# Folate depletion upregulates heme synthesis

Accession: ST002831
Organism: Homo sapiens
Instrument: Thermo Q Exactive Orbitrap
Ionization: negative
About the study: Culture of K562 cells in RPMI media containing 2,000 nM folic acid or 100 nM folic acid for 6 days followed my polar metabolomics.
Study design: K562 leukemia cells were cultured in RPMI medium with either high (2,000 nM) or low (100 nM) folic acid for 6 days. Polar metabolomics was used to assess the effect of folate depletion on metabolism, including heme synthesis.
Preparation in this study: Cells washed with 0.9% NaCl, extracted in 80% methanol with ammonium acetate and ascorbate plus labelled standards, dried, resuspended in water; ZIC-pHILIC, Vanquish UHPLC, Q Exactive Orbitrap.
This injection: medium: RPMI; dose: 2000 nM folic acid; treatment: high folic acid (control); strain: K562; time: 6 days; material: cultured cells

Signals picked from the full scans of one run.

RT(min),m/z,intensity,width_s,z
2.25,171.103,2.5e5,15,-
2.25,313.067,2.5e5,9,-
2.25,284.077,2.5e5,21,-
2.25,256.082,2.5e5,10,-
2.25,285.073,2.5e5,6,-
2.25,237.052,2.4e5,9,-
2.25,311.088,2.4e5,10,-
2.25,245.129,2.3e5,5,-
2.25,185.045,2.3e5,17,-
2.25,373.089,2.2e5,6,-
2.25,363.084,2.1e5,6,-
2.25,445.099,2.0e5,6,-
2.25,185.057,2.0e5,11,-
2.25,348.094,1.9e5,10,-
2.25,397.089,1.9e5,19,-
2.25,229.012,1.9e5,6,-
2.25,353.099,1.9e5,12,-
2.25,297.073,1.8e5,11,-
2.25,365.073,1.7e5,9,-
2.25,301.067,1.5e5,4,-
2.25,127.040,1.5e5,17,-
2.25,334.078,1.5e5,13,-
2.25,227.067,1.4e5,11,-
2.25,430.099,1.4e5,9,-
2.25,415.052,1.4e5,13,-
2.25,387.105,1.4e5,6,-
2.25,385.088,1.3e5,11,-
2.25,241.047,1.3e5,10,-
2.25,413.084,1.2e5,18,-
2.25,295.046,1.2e5,15,-
2.25,427.100,1.2e5,28,-
2.25,261.061,1.2e5,15,-
2.25,131.035,1.2e5,15,-
2.25,371.110,1.1e5,9,-
2.25,323.107,1.1e5,6,-
2.25,307.067,1.1e5,15,-
2.25,379.078,1.1e5,17,-
2.25,268.082,1.0e5,13,-
2.25,295.093,9.7e4,11,-
2.25,366.094,8.7e4,4,-
2.25,303.051,8.6e4,13,-
2.27,262.579,5.6e5,6,-
2.27,377.073,3.7e5,10,-
2.27,428.131,1.0e5,9,-
2.27,401.084,8.9e4,9,-
2.29,328.039,5.9e5,8,-
2.29,402.104,4.7e5,16,-
2.29,213.040,4.3e5,13,-
2.29,192.030,2.7e5,9,-
2.29,293.078,2.6e5,13,-
2.29,289.020,2.4e5,10,-
2.29,236.020,1.8e5,19,-
2.29,403.099,1.8e5,7,-
2.29,315.083,1.5e5,10,-
2.29,443.094,1.5e5,9,-
2.29,239.031,1.5e5,12,-
2.29,344.099,1.2e5,11,-
2.29,316.031,9.7e4,9,-
2.29,368.110,9.0e4,6,-
2.29,299.052,8.5e4,6,-
2.32,194.009,5.0e5,19,-
2.32,341.099,4.2e5,17,-
2.32,142.014,3.3e5,15,-
2.32,150.020,3.1e5,19,-
2.32,271.009,2.9e5,7,-
2.32,299.060,2.8e5,20,-
2.32,84.009,2.7e5,9,-
2.32,378.242,1.4e5,6,-
2.32,241.048,1.4e5,6,-
2.32,251.019,1.3e5,6,-
2.32,96.977,1.2e5,58,-
2.32,329.062,1.1e5,28,-
2.32,220.179,1.1e5,17,-
2.32,331.078,9.8e4,19,-
2.36,121.041,9.0e5,13,-
2.36,108.009,6.2e5,15,-
2.36,142.027,2.3e5,13,-
2.36,282.081,2.0e5,16,-
2.36,125.996,1.8e5,11,-
2.36,155.046,1.5e5,15,-
2.36,325.031,1.4e5,10,-
2.36,208.025,1.4e5,17,-
2.39,234.062,6.0e5,18,-
2.39,143.035,4.8e5,28,-
2.39,200.965,4.3e5,15,-
2.39,122.025,3.9e5,21,-
2.39,130.998,3.4e5,26,-
2.39,154.051,2.8e5,26,-
2.39,125.024,2.4e5,19,-
2.39,149.036,1.8e5,15,-
2.39,258.033,1.8e5,17,-
2.39,274.028,1.4e5,13,-
2.39,280.082,1.1e5,13,-
2.39,395.073,9.7e4,6,-
2.39,361.041,9.3e4,19,-
2.39,264.996,9.2e4,6,-
2.39,429.068,9.1e4,6,-
2.39,411.069,8.8e4,13,-
2.43,300.109,3.6e5,21,-
2.43,201.057,3.1e5,13,-
